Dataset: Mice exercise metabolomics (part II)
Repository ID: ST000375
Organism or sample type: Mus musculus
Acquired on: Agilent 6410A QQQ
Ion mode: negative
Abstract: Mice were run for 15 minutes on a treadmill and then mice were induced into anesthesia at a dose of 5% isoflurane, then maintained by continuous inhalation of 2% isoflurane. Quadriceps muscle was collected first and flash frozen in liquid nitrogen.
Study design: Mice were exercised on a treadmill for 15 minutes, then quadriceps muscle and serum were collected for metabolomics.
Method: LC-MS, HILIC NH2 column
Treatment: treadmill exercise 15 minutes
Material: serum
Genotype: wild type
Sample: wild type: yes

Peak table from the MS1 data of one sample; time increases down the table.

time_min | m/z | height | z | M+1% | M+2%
4.27 | 239.196 | 1.1e3 | - | - | -
4.27 | 94.926 | 9.6e2 | - | - | -
4.27 | 417.071 | 8.6e2 | - | - | -
4.29 | 136.892 | 9.2e2 | - | - | -
4.31 | 395.292 | 2.8e3 | 1 | 26 | -
4.31 | 195.139 | 1.7e3 | - | - | -
4.31 | 243.062 | 1.4e3 | - | - | -
4.32 | 114.031 | 1.2e3 | - | - | -
4.34 | 762.509 | 1.7e3 | 1 | 57 | -
4.34 | 879.344 | 1.1e3 | 1 | 44 | -
4.36 | 132.069 | 1.6e3 | - | - | -
4.39 | 193.055 | 1.9e3 | - | - | -
4.41 | 790.540 | 2.4e3 | - | - | -
4.41 | 746.513 | 1.2e3 | - | - | -
4.41 | 399.116 | 1.1e3 | - | - | -
4.42 | 319.228 | 2.9e3 | 1 | 24 | -
4.42 | 225.186 | 2.6e3 | - | - | -
4.42 | 237.185 | 1.1e3 | - | - | -
4.44 | 342.133 | 2.5e3 | - | - | -
4.46 | 791.543 | 1.4e3 | - | - | -
4.47 | 241.095 | 8.3e2 | - | - | -
4.49 | 483.273 | 2.1e3 | 1 | 30 | -
4.49 | 507.273 | 2.0e3 | - | - | -
4.49 | 299.257 | 1.1e3 | - | - | -
4.49 | 763.512 | 8.9e2 | - | - | -
4.52 | 213.186 | 2.8e3 | 1 | 23 | -
4.52 | 152.043 | 9.5e2 | - | - | -
4.54 | 1149.560 | 1.6e3 | - | - | -
4.54 | 262.134 | 8.3e2 | - | - | -
4.59 | 321.045 | 1.3e3 | - | - | -
4.62 | 243.065 | 1.3e3 | - | - | -
4.62 | 230.984 | 1.1e3 | - | - | -
4.62 | 1086.527 | 9.1e2 | - | - | -
4.64 | 559.248 | 3.5e3 | - | - | -
4.64 | 90.046 | 1.5e3 | - | - | -
4.66 | 297.243 | 1.5e3 | - | - | -
4.66 | 1150.559 | 1.5e3 | - | - | -
4.66 | 167.041 | 8.8e2 | - | - | -
4.66 | 146.000 | 8.4e2 | - | - | -
4.67 | 692.315 | 2.8e3 | 1 | 31 | -
4.67 | 881.343 | 9.5e2 | - | - | -
4.69 | 1084.526 | 2.7e3 | - | - | -
4.69 | 1149.058 | 1.6e3 | 1 | 111 | -
4.69 | 228.081 | 1.1e3 | - | - | -
4.71 | 295.228 | 2.5e3 | 1 | 22 | -
4.71 | 428.177 | 1.3e3 | - | - | -
4.71 | 1178.609 | 8.6e2 | - | - | -
4.72 | 168.036 | 3.8e3 | - | - | -
4.72 | 691.319 | 2.2e3 | - | - | -
4.72 | 125.019 | 1.2e3 | - | - | -
4.72 | 560.250 | 9.6e2 | - | - | -
4.76 | 1084.023 | 1.3e3 | 1 | 93 | 34
4.76 | 417.076 | 1.0e3 | - | - | -
4.79 | 188.988 | 3.3e3 | - | - | -
4.79 | 97.029 | 1.5e3 | - | - | -
4.79 | 1151.057 | 9.2e2 | - | - | -
4.81 | 1083.525 | 3.6e3 | - | - | -
4.81 | 284.117 | 2.5e3 | - | - | -
4.82 | 132.067 | 1.7e3 | - | - | -
4.84 | 1085.525 | 2.0e3 | 1 | 33 | -
4.84 | 329.148 | 1.3e3 | - | - | -
4.84 | 821.387 | 1.0e3 | - | - | -
4.86 | 213.016 | 1.9e3 | - | - | -
4.86 | 561.244 | 1.4e3 | 1 | 20 | -
4.86 | 121.029 | 8.5e2 | - | - | -
4.87 | 244.137 | 1.5e3 | - | - | -
4.87 | 881.342 | 8.5e2 | - | - | -
4.89 | 879.344 | 1.0e3 | - | - | -
4.92 | 117.075 | 1.4e3 | - | - | -
4.92 | 720.351 | 9.0e2 | - | - | -
4.94 | 292.169 | 1.3e3 | - | - | -
4.99 | 343.132 | 8.6e2 | - | - | -
5.01 | 327.145 | 1.9e3 | - | - | -
5.02 | 345.093 | 8.7e2 | - | - | -
5.04 | 292.171 | 1.5e3 | - | - | -
5.04 | 208.072 | 1.5e3 | - | - | -
5.06 | 94.927 | 1.2e3 | - | - | -
5.07 | 239.078 | 3.4e3 | 1 | 14 | -
5.07 | 198.072 | 1.9e3 | - | - | -
5.07 | 458.213 | 1.8e3 | 1 | 32 | 44
5.07 | 473.183 | 1.7e3 | - | - | -
5.07 | 355.068 | 1.0e3 | - | - | -
5.09 | 185.155 | 1.7e3 | - | - | -
5.09 | 130.993 | 1.2e3 | - | - | -
5.09 | 146.001 | 1.2e3 | - | - | -
5.09 | 161.045 | 1.2e3 | - | - | -
5.09 | 230.986 | 1.1e3 | - | - | -
5.09 | 147.082 | 1.0e3 | - | - | -
5.09 | 180.992 | 1.0e3 | - | - | -
5.11 | 171.140 | 3.6e3 | - | - | -
5.11 | 387.165 | 3.0e3 | - | - | -
5.11 | 190.018 | 2.6e3 | - | - | -
5.11 | 217.031 | 2.5e3 | - | - | -
5.11 | 152.044 | 1.7e3 | - | - | -
5.11 | 141.018 | 1.2e3 | - | - | -
5.12 | 417.072 | 9.7e2 | - | - | -
5.17 | 378.097 | 3.0e3 | - | - | -
5.17 | 220.137 | 2.8e3 | - | - | -
5.17 | 134.903 | 2.0e3 | - | - | -
5.17 | 367.114 | 1.3e3 | - | - | -
